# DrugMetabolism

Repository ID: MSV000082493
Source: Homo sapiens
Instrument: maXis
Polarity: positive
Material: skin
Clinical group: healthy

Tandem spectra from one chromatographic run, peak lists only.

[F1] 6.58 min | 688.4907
115.1067	44
117.0874	18
173.1507	100
174.1539	15
185.1323	28
214.1535	52
215.1442	10
231.1952	10
233.1737	13
243.1754	21
272.1977	22
301.2149	20
658.9772	10
685.4340	20

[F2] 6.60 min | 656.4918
81.0248	26
115.1063	70
117.0860	39
173.1506	100
175.1311	26
185.1326	51
214.1540	80
231.1949	28
233.1712	17
243.1760	42
255.1527	13
272.1962	18
289.2384	12
301.2134	21

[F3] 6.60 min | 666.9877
115.1077	34
173.1502	53
175.1289	15
185.1349	15
214.1540	48
231.1950	21
243.1731	66
272.2013	14
365.1338	14
607.3881	14
663.4542	20
664.4668	14
665.4543	23
666.9921	100

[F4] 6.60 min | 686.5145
101.0923	19
108.0813	29
115.1079	52
117.0865	54
166.1266	14
173.1500	100
175.1305	32
185.1330	23
214.1521	30
231.1934	37
233.1727	27
243.1757	43
272.1962	29
272.6964	16

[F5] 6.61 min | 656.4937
81.0243	42
115.1062	70
117.0866	35
173.1514	100
175.1269	16
185.1314	60
214.1541	91
231.1948	38
232.1981	16
233.1733	30
243.1756	61
272.1956	28
301.2177	22
429.2793	22

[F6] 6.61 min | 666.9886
115.1074	40
117.0842	28
173.1526	83
214.1539	32
231.1928	30
272.1952	38
301.2160	32
495.2689	33
551.3304	36
607.3972	31
608.3873	22
663.4647	50
664.4526	26
666.9934	100

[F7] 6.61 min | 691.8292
81.0254	30
108.0805	20
115.1077	100
116.1096	24
117.0854	53
159.1346	27
173.1527	94
175.1315	35
214.1565	100
231.2007	20
233.1795	36
243.1691	42
272.1959	31
273.1897	19

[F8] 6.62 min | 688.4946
81.0240	16
101.0900	21
115.1073	61
117.0863	20
173.1512	100
174.1545	17
185.1309	15
214.1550	44
231.1925	18
233.1732	40
243.1750	36
272.1946	25
301.2169	27
685.4463	16

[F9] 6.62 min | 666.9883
115.1053	52
173.1478	94
174.1547	24
214.1514	67
231.1967	22
243.1731	33
301.2167	40
495.2663	35
551.3228	64
552.3397	34
663.4507	72
664.4612	28
664.5178	25
666.9828	100

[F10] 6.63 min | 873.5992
115.0724	4
175.1285	5
233.1764	10
505.3460	6
619.3851	5
738.4905	4
807.7754	5
822.2427	5
869.6863	7
870.1058	10
870.6125	6
871.1158	5
871.6180	12
873.6026	100

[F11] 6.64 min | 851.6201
87.0373	30
115.0710	49
117.0857	48
137.1027	50
157.1200	34
159.1316	26
166.1254	38
175.1291	100
195.1465	24
204.1533	38
233.1768	66
262.1948	58
291.2155	55
349.2584	23

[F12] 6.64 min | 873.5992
117.0878	2
206.1367	3
214.1472	3
273.1838	2
291.2065	3
563.3704	3
621.4316	3
738.4949	2
857.5713	3
870.1322	2
871.1217	9
871.6221	4
871.7183	4
873.5981	100
